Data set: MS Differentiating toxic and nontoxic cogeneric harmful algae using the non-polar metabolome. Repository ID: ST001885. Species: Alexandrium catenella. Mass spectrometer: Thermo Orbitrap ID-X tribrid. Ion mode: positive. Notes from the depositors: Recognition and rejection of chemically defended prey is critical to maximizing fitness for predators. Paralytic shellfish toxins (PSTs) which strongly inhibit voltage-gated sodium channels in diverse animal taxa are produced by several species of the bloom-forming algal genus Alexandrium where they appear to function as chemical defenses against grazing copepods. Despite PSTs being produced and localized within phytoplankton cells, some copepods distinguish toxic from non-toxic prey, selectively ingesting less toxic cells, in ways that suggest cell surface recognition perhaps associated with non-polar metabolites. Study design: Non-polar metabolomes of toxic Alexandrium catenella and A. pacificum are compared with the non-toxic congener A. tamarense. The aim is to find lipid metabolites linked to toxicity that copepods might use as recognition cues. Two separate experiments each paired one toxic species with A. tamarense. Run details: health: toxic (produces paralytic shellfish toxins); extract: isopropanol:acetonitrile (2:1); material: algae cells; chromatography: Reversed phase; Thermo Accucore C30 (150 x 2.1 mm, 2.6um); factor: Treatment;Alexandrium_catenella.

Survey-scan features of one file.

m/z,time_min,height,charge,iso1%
988.760,6.18,6.1e5,1,79
989.561,6.18,3.9e6,1,73
1404.914,6.18,2.6e6,1,83
652.672,6.18,2.3e6,1,34
891.527,6.18,2.3e6,1,83
1057.686,6.18,1.0e6,1,49
610.625,6.18,9.7e5,1,35
1082.716,6.18,8.9e5,1,81
951.585,6.18,7.5e5,-,-
1874.095,6.18,5.5e5,1,165
1058.552,6.18,5.3e5,-,-
1040.669,6.18,5.2e5,-,-
945.610,6.18,4.8e5,-,-
173.448,6.18,4.6e5,-,-
565.567,6.19,4.9e6,1,40
907.522,6.19,4.3e6,1,68
1934.151,6.19,3.5e6,1,153
666.687,6.19,2.2e6,1,53
636.556,6.19,8.9e5,1,49
1432.833,6.19,6.2e5,1,73
1956.133,6.19,5.8e5,1,116
876.672,6.21,1.1e6,1,67
1071.702,6.21,9.8e5,-,-
894.682,6.21,5.5e5,1,83
1046.745,6.22,1.0e6,1,58
980.755,6.22,6.2e5,1,77
1415.806,6.22,4.9e5,1,75
921.701,6.23,9.8e5,-,-
760.609,6.23,7.9e5,1,65
830.687,6.23,5.9e5,1,55
952.724,6.24,1.1e6,1,64
978.739,6.25,1.1e6,1,44
930.718,6.25,9.5e5,1,68
957.679,6.25,5.1e5,1,67
1006.771,6.26,8.2e5,1,62
788.640,6.26,5.7e5,1,44
983.694,6.26,5.4e5,1,67
1066.722,6.27,4.3e6,1,70
837.517,6.27,1.1e6,1,59
793.578,6.27,6.6e5,2,99
1048.818,6.27,6.1e5,1,74
936.771,6.27,5.6e5,1,50
1060.817,6.28,5.8e5,1,60
554.551,6.29,7.8e5,1,45
948.729,6.29,6.5e5,-,-
815.591,6.29,6.3e5,2,86
907.643,6.29,6.1e5,-,-
906.680,6.29,4.6e5,-,-
990.739,6.29,4.5e5,1,72
881.627,6.29,4.6e5,1,56
959.494,6.31,2.1e6,1,82
930.718,6.31,7.8e5,-,-
946.499,6.31,7.3e5,1,32
925.488,6.31,6.6e5,1,77
971.753,6.31,6.1e5,-,-
943.499,6.32,2.1e6,1,75
1110.854,6.32,6.6e5,1,70
875.659,6.32,5.5e5,-,-
944.734,6.32,5.4e5,1,61
838.677,6.33,3.2e6,1,51
922.771,6.33,3.0e6,1,68
866.708,6.33,2.3e6,1,64
843.632,6.33,1.0e6,1,55
1010.800,6.33,7.6e5,-,-
914.708,6.33,6.6e5,1,49
984.786,6.33,6.4e5,1,81
691.527,6.33,6.0e5,1,44
908.755,6.34,4.6e6,1,59
686.572,6.34,2.9e6,1,43
900.671,6.34,1.6e6,1,56
928.703,6.34,1.2e6,1,67
1571.053,6.34,1.2e6,1,95
970.749,6.34,9.2e5,-,-
774.625,6.34,6.5e5,1,48
802.656,6.34,6.0e5,1,40
1012.637,6.34,5.0e5,1,84
1011.805,6.35,7.8e5,1,40
941.727,6.35,6.7e5,-,-
1142.754,6.35,6.4e5,1,60
900.729,6.35,6.2e5,1,60
905.627,6.35,5.6e5,1,80
966.739,6.36,1.8e6,1,68
1554.106,6.36,4.7e5,1,99
1008.786,6.37,3.4e6,1,69
938.708,6.37,2.6e6,1,70
1022.802,6.37,2.1e6,1,76
943.663,6.37,6.6e5,1,79
844.703,6.37,6.0e5,1,55
984.765,6.37,5.0e5,1,78
992.755,6.38,1.9e6,1,62
969.679,6.38,7.6e5,1,79
480.514,6.38,6.5e5,1,34
1034.802,6.39,4.1e6,1,75
964.724,6.39,3.3e6,1,64
1048.818,6.39,2.6e6,1,77
724.609,6.39,5.7e5,-,-
976.760,6.39,4.9e5,1,79
883.585,6.40,2.1e6,1,56
948.708,6.41,1.2e6,1,71
962.724,6.41,9.8e5,1,56
696.577,6.41,9.0e5,1,48
892.666,6.41,7.8e5,1,61
842.687,6.41,6.3e5,1,45
1096.839,6.41,6.0e5,1,68
866.630,6.41,5.9e5,1,65
892.745,6.41,5.2e5,1,55
990.776,6.41,5.1e5,-,-
874.656,6.41,8.7e5,-,-
868.703,6.41,7.2e5,1,48
880.722,6.41,5.4e5,1,77
1874.094,6.41,4.7e5,1,155
966.572,6.42,3.3e6,-,-
1070.823,6.42,2.7e6,1,67
989.561,6.42,2.1e6,1,71
907.522,6.42,1.3e6,1,76
1092.738,6.42,1.2e6,1,64
962.801,6.43,6.9e5,1,59
1335.849,6.43,4.7e5,1,92
878.708,6.44,1.5e6,1,57
948.786,6.44,1.2e6,1,68
852.692,6.44,1.1e6,1,47
857.648,6.44,7.0e5,1,42
800.604,6.44,6.5e5,-,-
854.630,6.44,6.4e5,1,62
832.241,6.45,2.8e6,1,60
883.664,6.45,1.2e6,1,51
906.739,6.45,1.0e6,1,60
1072.760,6.45,7.0e5,1,78
1160.003,6.46,9.7e5,1,92
413.266,6.46,7.1e5,-,-
859.252,6.46,4.9e5,1,66
591.496,6.47,1.8e6,1,34
586.541,6.47,1.7e6,1,32
920.698,6.47,1.6e6,-,-
960.786,6.47,8.8e5,1,60
1094.753,6.47,6.5e5,1,78
972.765,6.47,5.9e5,1,69
738.624,6.47,5.3e5,1,61
974.802,6.47,5.2e5,1,64
918.740,6.47,4.7e5,1,54
925.653,6.47,4.6e5,1,71
1186.018,6.48,3.1e6,1,83
890.708,6.48,1.4e6,1,49
392.288,6.48,1.3e6,-,-
1066.755,6.48,1.1e6,1,73
640.588,6.48,9.9e5,1,31
1181.063,6.48,9.1e5,1,65
888.671,6.48,8.6e5,1,65
872.698,6.48,8.1e5,1,50
722.593,6.48,7.1e5,1,42
313.274,6.48,6.4e5,1,26
1028.734,6.48,5.1e5,1,68
596.645,6.49,4.9e6,1,35
577.519,6.49,3.0e6,1,46
1207.079,6.49,2.3e6,1,90
371.316,6.49,1.7e6,1,21
339.289,6.49,7.8e5,-,-
951.668,6.49,7.1e5,1,61
1104.063,6.49,6.9e5,1,79
685.499,6.49,6.7e5,1,60
595.530,6.49,5.4e5,1,36
766.635,6.49,5.0e5,1,39
948.719,6.49,4.5e5,-,-
610.661,6.50,2.9e6,1,44
902.687,6.50,2.3e6,-,-
922.713,6.50,2.1e6,1,65
940.724,6.50,2.1e6,1,63
974.744,6.50,9.2e5,1,73
554.598,6.50,5.8e5,-,-
1024.818,6.50,5.6e5,1,76
899.818,6.50,5.1e5,1,77
876.672,6.51,1.4e6,1,54
1010.802,6.51,1.0e6,1,55
743.559,6.51,9.4e5,1,42
903.563,6.51,6.8e5,1,70
643.527,6.52,3.4e6,1,40
1238.050,6.52,2.6e6,1,95
535.556,6.52,1.2e6,1,43
636.677,6.52,4.8e5,1,54
903.691,6.52,1.5e6,1,22
748.609,6.52,1.4e6,1,45
603.535,6.52,1.3e6,1,48
1264.066,6.52,1.2e6,1,71
838.677,6.52,1.0e6,1,48
922.771,6.52,9.1e5,1,48
1233.094,6.52,8.3e5,1,75
908.755,6.52,8.2e5,1,74
816.614,6.52,5.8e5,1,56
950.744,6.52,5.7e5,1,73
1056.765,6.52,5.4e5,1,66
969.758,6.52,5.0e5,-,-
623.664,6.52,4.6e5,-,-
864.693,6.53,3.3e6,1,52
948.786,6.53,2.0e6,1,70
1006.807,6.53,8.1e5,1,80
769.574,6.53,5.8e5,1,55
622.661,6.53,5.7e5,-,-
934.770,6.54,3.5e6,1,58
895.621,6.54,2.4e6,1,85
918.698,6.54,2.3e6,1,57
736.609,6.54,1.6e6,1,52
936.729,6.54,1.2e6,1,57
892.724,6.54,1.1e6,1,54
763.628,6.54,1.1e6,-,-
1304.882,6.54,1.1e6,1,86
1032.823,6.54,9.3e5,1,65
806.687,6.54,7.8e5,1,46
774.625,6.54,6.9e5,1,61
764.640,6.54,6.8e5,1,35
1046.838,6.54,6.6e5,1,74
994.770,6.54,6.2e5,-,-
1118.753,6.54,6.0e5,1,95
820.703,6.54,5.8e5,1,51
955.722,6.54,5.5e5,-,-
1020.823,6.54,4.9e5,1,57
848.719,6.54,4.6e5,1,56
879.600,6.55,2.2e6,1,54
492.405,6.55,1.3e6,-,-
832.703,6.55,1.1e6,1,57
962.744,6.55,1.0e6,1,74
904.703,6.55,9.9e5,-,-
927.669,6.55,5.8e5,-,-
990.776,6.55,5.3e5,1,58
790.656,6.56,8.0e5,1,50
742.656,6.56,6.9e5,1,61
840.671,6.56,6.0e5,-,-
908.677,6.57,3.7e6,1,61
768.672,6.57,1.0e6,1,57
1096.838,6.57,9.5e5,1,66
767.580,6.57,6.1e5,-,-
1112.870,6.57,5.7e5,1,65
762.625,6.58,2.8e6,1,54
885.601,6.58,2.3e6,1,57
950.723,6.58,1.9e6,1,62
892.645,6.58,1.0e6,1,59
800.641,6.58,1.0e6,1,49
964.739,6.58,9.9e5,1,78
826.713,6.58,6.9e5,1,59
841.675,6.58,5.8e5,-,-
1121.726,6.58,5.6e5,1,98
1332.913,6.58,5.1e5,1,61
932.695,6.59,3.5e6,1,47
846.718,6.59,4.6e5,1,82
788.640,6.60,1.3e6,-,-
832.645,6.60,1.2e6,1,75
874.692,6.60,7.8e5,1,69
904.703,6.60,6.9e5,-,-
1142.786,6.60,6.3e5,1,58
866.687,6.60,6.3e5,1,62
990.739,6.60,4.9e5,1,63
916.723,6.61,2.1e6,1,61
986.802,6.61,1.5e6,1,57
1000.817,6.61,1.2e6,1,71
809.569,6.61,1.1e6,1,60
1012.818,6.61,6.6e5,1,49
1016.740,6.61,6.5e5,1,68
1090.755,6.61,6.3e5,1,99
944.755,6.61,6.2e5,1,80
868.645,6.61,4.7e5,-,-
948.728,6.62,1.1e6,-,-
977.684,6.62,1.0e6,1,85
810.682,6.62,6.8e5,1,56
918.682,6.62,5.8e5,-,-
928.760,6.63,1.2e6,1,71
748.567,6.63,1.1e6,1,62
814.656,6.63,1.1e6,1,50
1204.932,6.63,7.9e5,1,81
1041.801,6.63,4.5e5,-,-
994.771,6.64,2.9e6,1,84
971.695,6.64,2.6e6,1,47
886.713,6.64,2.2e6,1,61
807.593,6.64,2.0e6,2,98
1199.740,6.64,5.4e5,1,72
1022.803,6.64,4.7e5,1,96
997.710,6.65,1.5e6,1,68
822.682,6.65,9.6e5,1,56
1097.757,6.65,8.4e5,-,-
1242.860,6.65,6.9e5,1,97
874.713,6.65,6.2e5,-,-
1090.864,6.65,5.0e5,1,82
906.775,6.65,4.6e5,1,52
798.640,6.66,3.8e6,1,59
1020.786,6.66,3.5e6,1,77
924.729,6.66,2.3e6,1,53
1000.760,6.66,1.7e6,1,86
862.713,6.66,1.6e6,1,62
1148.870,6.66,1.5e6,1,70
1369.821,6.66,1.2e6,1,73
1582.138,6.66,1.2e6,1,101
914.687,6.66,9.5e5,1,68
1386.848,6.66,8.8e5,1,71
1019.766,6.66,8.1e5,1,66
1048.818,6.66,8.0e5,1,57
932.792,6.66,7.7e5,1,70
967.616,6.66,7.4e5,1,72
688.609,6.66,7.2e5,1,27
984.766,6.66,6.9e5,-,-
862.656,6.66,6.8e5,1,66
995.763,6.66,6.3e5,-,-
1092.771,6.66,4.9e5,1,64
940.702,6.66,4.9e5,1,77
956.734,6.67,4.2e6,1,63
946.713,6.67,3.8e6,1,62
930.718,6.67,1.8e6,-,-
920.697,6.67,1.5e6,1,89
1099.709,6.67,1.5e6,1,87
1188.850,6.67,8.6e5,1,100
1054.721,6.67,5.5e5,1,75
878.687,6.67,5.1e5,-,-
1042.807,6.67,4.6e5,1,71
998.781,6.68,8.7e5,1,53
915.727,6.68,7.0e5,-,-
974.781,6.68,5.1e5,1,74
904.703,6.69,2.2e6,1,57
928.703,6.69,2.1e6,1,70
900.708,6.69,2.0e6,1,66
858.661,6.69,1.8e6,1,71
948.729,6.69,1.8e6,1,81
1120.769,6.69,1.5e6,1,67
740.640,6.69,1.0e6,1,50
835.585,6.69,9.3e5,1,50
904.761,6.69,8.5e5,1,65
985.769,6.69,5.1e5,-,-
878.745,6.69,5.1e5,-,-
990.755,6.70,4.5e6,1,68
911.617,6.70,3.6e6,1,58
872.698,6.70,3.1e6,1,54
766.656,6.70,1.7e6,1,41
933.672,6.70,1.6e6,-,-
931.722,6.70,1.5e6,1,47
842.629,6.70,1.4e6,1,60
894.661,6.70,8.9e5,1,82
1796.291,6.70,8.4e5,1,60
804.672,6.70,8.1e5,1,50
890.709,6.70,7.6e5,-,-
750.559,6.70,7.2e5,1,68
864.693,6.70,6.5e5,-,-
806.687,6.70,6.3e5,-,-
994.722,6.70,5.7e5,1,63
962.723,6.70,5.6e5,1,66
960.786,6.70,5.5e5,-,-
852.729,6.70,5.0e5,1,66
919.664,6.70,4.6e5,-,-
800.604,6.71,2.4e6,1,43
954.718,6.71,2.4e6,1,91
772.573,6.71,1.8e6,1,44
902.688,6.71,1.8e6,-,-
1024.797,6.71,7.9e5,1,61
977.764,6.71,5.8e5,-,-
814.620,6.71,5.5e5,-,-
806.630,6.72,1.9e6,1,51
1190.917,6.72,1.6e6,1,71
1801.355,6.72,8.4e5,1,171
786.588,6.72,7.4e5,-,-
887.569,6.73,2.9e6,1,65
788.640,6.73,1.4e6,1,43
1824.450,6.73,1.0e6,-,-
1027.779,6.73,9.6e5,1,47
1272.838,6.73,7.3e5,-,-
1155.861,6.73,6.5e5,-,-
593.598,6.74,4.4e6,1,46
680.703,6.74,3.2e6,1,42
1138.834,6.74,2.4e6,1,87
694.719,6.74,2.1e6,1,49
1289.864,6.74,1.7e6,1,74
776.640,6.74,9.0e5,-,-
1002.698,6.74,6.4e5,1,69
638.656,6.74,4.8e5,-,-
1787.419,6.75,3.1e6,1,140
1761.403,6.75,2.4e6,1,122
1118.787,6.75,2.0e6,1,72
856.645,6.75,1.9e6,1,78
812.698,6.75,1.8e6,1,54
1238.866,6.75,1.6e6,1,85
1407.005,6.75,1.5e6,1,80
782.645,6.75,1.3e6,1,58
871.664,6.75,1.2e6,1,48
846.682,6.75,9.7e5,1,39
1098.854,6.75,8.4e5,1,100
895.734,6.75,7.6e5,-,-
1255.892,6.75,7.3e5,1,80
933.737,6.75,6.8e5,-,-
874.656,6.75,5.8e5,-,-
983.753,6.75,5.6e5,-,-
1022.754,6.75,4.8e5,-,-
920.755,6.75,2.1e6,1,71
897.680,6.75,1.8e6,1,69
930.661,6.75,1.1e6,1,59
876.672,6.75,1.1e6,1,81
948.786,6.75,8.9e5,1,57
919.734,6.75,7.1e5,-,-
1405.074,6.75,6.7e5,1,110
1024.760,6.75,4.6e5,1,71
944.755,6.75,4.6e5,-,-
910.693,6.76,3.2e6,1,77
802.656,6.76,2.0e6,1,82
888.620,6.76,2.0e6,-,-
887.616,6.76,1.9e6,-,-
900.672,6.76,1.0e6,1,64
1777.355,6.76,7.1e5,1,94
